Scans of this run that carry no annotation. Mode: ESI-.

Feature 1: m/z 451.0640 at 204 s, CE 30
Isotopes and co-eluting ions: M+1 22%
strong (>30%): 191.055
medium (5-30%): 375.075

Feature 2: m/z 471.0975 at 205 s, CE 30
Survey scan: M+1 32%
strong (>30%): 471.096

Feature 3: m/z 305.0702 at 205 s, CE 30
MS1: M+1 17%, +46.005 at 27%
strong (>30%): 109.058

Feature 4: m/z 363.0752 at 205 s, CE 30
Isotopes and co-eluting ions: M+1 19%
strong (>30%): 363.079

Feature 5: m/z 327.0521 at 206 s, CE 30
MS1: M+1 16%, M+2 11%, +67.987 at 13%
strong (>30%): 118.941 267.031
weak (<5%): 100.480

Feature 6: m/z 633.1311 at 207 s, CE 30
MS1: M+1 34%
strong (>30%): 305.070
medium (5-30%): 327.052

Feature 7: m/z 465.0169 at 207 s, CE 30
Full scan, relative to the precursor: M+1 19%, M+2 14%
strong (>30%): 191.055 192.996
medium (5-30%): 160.016 385.063

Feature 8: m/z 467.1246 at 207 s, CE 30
strong (>30%): 191.056 193.061 207.105 387.168 467.122

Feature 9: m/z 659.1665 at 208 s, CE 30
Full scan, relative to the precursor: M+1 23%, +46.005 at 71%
strong (>30%): 305.070
medium (5-30%): 191.056

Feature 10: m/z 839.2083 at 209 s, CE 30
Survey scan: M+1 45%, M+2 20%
strong (>30%): 305.070
medium (5-30%): 307.069
weak (<5%): 151.762

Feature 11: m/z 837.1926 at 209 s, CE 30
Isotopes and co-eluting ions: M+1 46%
strong (>30%): 305.070

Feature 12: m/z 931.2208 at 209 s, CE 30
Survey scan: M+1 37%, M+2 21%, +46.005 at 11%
strong (>30%): 305.070

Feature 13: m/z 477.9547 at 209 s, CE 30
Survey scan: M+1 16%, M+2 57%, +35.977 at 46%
strong (>30%): 223.935 268.929 396.979
medium (5-30%): 125.873 251.929 285.887

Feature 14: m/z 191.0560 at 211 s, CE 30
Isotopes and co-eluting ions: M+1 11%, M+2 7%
strong (>30%): 111.006

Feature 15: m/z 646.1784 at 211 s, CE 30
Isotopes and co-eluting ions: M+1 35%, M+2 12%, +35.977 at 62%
strong (>30%): 191.056 246.078 274.073 292.083
medium (5-30%): 230.082 353.087

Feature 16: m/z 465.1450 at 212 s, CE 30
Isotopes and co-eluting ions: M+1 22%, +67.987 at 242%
strong (>30%): 191.057 465.144
medium (5-30%): 192.997 241.003
weak (<5%): 256.998 385.054

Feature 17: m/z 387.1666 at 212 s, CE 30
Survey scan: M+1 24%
strong (>30%): 163.112

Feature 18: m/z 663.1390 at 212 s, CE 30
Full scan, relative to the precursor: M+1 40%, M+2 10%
strong (>30%): 305.070
medium (5-30%): 225.113

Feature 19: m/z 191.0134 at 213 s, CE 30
strong (>30%): 109.028

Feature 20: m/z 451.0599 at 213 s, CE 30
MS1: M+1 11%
strong (>30%): 191.056

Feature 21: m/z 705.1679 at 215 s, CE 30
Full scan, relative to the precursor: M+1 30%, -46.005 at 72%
strong (>30%): 339.049 513.106
medium (5-30%): 191.054

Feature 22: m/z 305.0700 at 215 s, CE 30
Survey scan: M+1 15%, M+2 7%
strong (>30%): 147.081 225.114
medium (5-30%): 135.082 165.093 305.073

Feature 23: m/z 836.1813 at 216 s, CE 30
strong (>30%): 207.052 248.986 272.091 369.084 371.024 563.087 836.185

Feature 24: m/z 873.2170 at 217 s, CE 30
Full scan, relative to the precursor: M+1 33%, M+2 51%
strong (>30%): 341.091
medium (5-30%): 339.047

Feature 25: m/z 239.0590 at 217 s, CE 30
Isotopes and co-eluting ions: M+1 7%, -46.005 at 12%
strong (>30%): 113.097 159.100

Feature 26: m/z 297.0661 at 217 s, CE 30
strong (>30%): 135.043

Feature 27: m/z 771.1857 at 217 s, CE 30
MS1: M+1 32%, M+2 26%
strong (>30%): 239.060
medium (5-30%): 339.052 531.122

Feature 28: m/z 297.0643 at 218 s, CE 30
strong (>30%): 135.044

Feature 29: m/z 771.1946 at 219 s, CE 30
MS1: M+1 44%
strong (>30%): 239.058 771.199
medium (5-30%): 300.029 301.034 339.049
weak (<5%): 388.096

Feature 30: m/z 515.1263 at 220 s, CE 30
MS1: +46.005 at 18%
strong (>30%): 161.024 179.034 191.055
medium (5-30%): 133.029 135.046 173.045 281.044 297.075 323.055 471.150

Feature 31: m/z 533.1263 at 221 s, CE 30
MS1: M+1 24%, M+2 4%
strong (>30%): 135.045 173.045 179.035 191.056 207.051 208.054 209.055 353.088 371.096
medium (5-30%): 161.024 180.037 181.040 181.171 197.045 335.078 341.056 370.089
weak (<5%): 110.029 155.037 229.016 339.050

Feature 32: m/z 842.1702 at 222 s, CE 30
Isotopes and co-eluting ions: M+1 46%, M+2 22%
strong (>30%): 294.072 407.042 488.076 569.074 680.141 842.172
medium (5-30%): 280.770 683.694

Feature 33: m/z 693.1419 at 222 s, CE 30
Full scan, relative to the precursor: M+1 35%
strong (>30%): 339.051 625.142
medium (5-30%): 191.057 229.014 295.060 300.027 301.036 323.020 351.071 353.088 487.128 647.129
weak (<5%): 531.125

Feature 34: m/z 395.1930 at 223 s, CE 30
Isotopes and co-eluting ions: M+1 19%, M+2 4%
strong (>30%): 101.024 113.024

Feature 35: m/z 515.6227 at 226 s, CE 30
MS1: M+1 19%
strong (>30%): 135.044 173.045 179.034 180.038 191.056 192.060
medium (5-30%): 133.029 136.047 155.035 161.024 162.027 174.048 256.071 335.079 336.079 353.087 354.092
weak (<5%): 134.034 271.097

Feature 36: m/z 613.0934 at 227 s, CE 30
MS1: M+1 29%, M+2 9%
strong (>30%): 191.056 353.088
medium (5-30%): 135.044 179.035 515.121
weak (<5%): 173.046

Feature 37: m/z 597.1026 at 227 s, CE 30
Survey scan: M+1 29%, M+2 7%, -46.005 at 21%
strong (>30%): 191.056 353.088
medium (5-30%): 179.034 515.121
weak (<5%): 173.045

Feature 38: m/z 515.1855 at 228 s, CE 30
strong (>30%): 179.035 191.056
medium (5-30%): 135.045 161.024 173.045 353.088

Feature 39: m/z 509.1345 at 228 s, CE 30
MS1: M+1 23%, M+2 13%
strong (>30%): 223.137 267.122 347.081 509.134

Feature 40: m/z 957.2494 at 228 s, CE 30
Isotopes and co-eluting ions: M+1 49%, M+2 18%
strong (>30%): 441.123
medium (5-30%): 515.120
weak (<5%): 439.109 440.109

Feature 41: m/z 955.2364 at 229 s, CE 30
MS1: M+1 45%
strong (>30%): 439.107
medium (5-30%): 515.120
weak (<5%): 353.088 516.124

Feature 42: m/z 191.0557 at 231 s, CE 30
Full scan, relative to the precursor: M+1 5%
strong (>30%): 111.009

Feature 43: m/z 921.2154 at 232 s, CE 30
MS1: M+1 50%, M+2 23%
strong (>30%): 405.086
weak (<5%): 515.120

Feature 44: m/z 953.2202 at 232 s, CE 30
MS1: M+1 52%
strong (>30%): 437.091
weak (<5%): 515.121

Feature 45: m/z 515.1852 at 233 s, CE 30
strong (>30%): 173.045 179.035 191.056
medium (5-30%): 135.045 353.088
weak (<5%): 155.035 161.024

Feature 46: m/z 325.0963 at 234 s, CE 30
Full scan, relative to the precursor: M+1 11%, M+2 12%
strong (>30%): 209.118 227.130 245.141
medium (5-30%): 183.140

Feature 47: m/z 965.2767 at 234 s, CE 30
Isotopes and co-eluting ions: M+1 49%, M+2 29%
strong (>30%): 449.150
medium (5-30%): 515.119

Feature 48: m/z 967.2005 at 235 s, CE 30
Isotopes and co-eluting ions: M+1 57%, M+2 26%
strong (>30%): 451.071
medium (5-30%): 449.151 450.154 451.161
weak (<5%): 515.122

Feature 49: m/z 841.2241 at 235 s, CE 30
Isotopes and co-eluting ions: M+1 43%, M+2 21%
strong (>30%): 325.097

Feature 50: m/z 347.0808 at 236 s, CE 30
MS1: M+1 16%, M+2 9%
strong (>30%): 133.027 135.044

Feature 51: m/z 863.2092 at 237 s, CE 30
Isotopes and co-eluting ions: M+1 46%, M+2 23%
strong (>30%): 347.081

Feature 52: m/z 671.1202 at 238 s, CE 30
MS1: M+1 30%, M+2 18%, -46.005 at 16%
strong (>30%): 179.035 191.056 247.054 273.034 335.035 353.088 509.087
medium (5-30%): 135.046 161.021 173.048 216.012 260.002 291.046 317.024 335.074
weak (<5%): 397.134

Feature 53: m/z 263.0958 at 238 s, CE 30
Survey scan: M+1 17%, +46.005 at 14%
strong (>30%): 133.069

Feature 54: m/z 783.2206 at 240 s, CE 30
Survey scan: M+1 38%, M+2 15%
strong (>30%): 267.091

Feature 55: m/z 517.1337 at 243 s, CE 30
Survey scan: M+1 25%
strong (>30%): 161.024
medium (5-30%): 133.029 135.045 179.035 191.056 473.146
weak (<5%): 173.046 180.037 193.061 355.095

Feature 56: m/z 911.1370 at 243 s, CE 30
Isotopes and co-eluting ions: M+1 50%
strong (>30%): 315.051 395.008

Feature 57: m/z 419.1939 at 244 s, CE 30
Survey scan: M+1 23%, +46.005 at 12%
strong (>30%): 395.007

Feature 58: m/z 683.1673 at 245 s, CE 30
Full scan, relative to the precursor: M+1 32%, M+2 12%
strong (>30%): 441.178 683.165
medium (5-30%): 173.045 191.055 603.210

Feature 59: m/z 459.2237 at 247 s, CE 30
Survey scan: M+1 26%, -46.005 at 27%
strong (>30%): 113.024 209.151 371.212

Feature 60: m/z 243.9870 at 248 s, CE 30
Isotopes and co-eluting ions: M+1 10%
strong (>30%): 198.032 242.022
medium (5-30%): 149.006 165.016 183.046 226.025 241.014

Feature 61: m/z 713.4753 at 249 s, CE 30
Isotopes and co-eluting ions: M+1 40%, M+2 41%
strong (>30%): 713.476
weak (<5%): 677.485 677.506

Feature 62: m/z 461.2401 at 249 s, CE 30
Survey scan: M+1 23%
strong (>30%): 137.024

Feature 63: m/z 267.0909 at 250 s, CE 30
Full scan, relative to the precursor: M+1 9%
strong (>30%): 187.134

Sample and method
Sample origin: Ipomoea batatas
Instrument: Shimadzu LCMS-9030
Preparation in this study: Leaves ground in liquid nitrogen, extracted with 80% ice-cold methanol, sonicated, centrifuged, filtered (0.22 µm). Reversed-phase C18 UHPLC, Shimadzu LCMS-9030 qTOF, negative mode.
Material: leaves
Method: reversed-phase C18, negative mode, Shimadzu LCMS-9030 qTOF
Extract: 80% methanol
Strain: Atacama
This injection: chromatography: Reversed phase; Shim pack Velox C18 (100 x 2.1 mm, 2.7 um)
Title: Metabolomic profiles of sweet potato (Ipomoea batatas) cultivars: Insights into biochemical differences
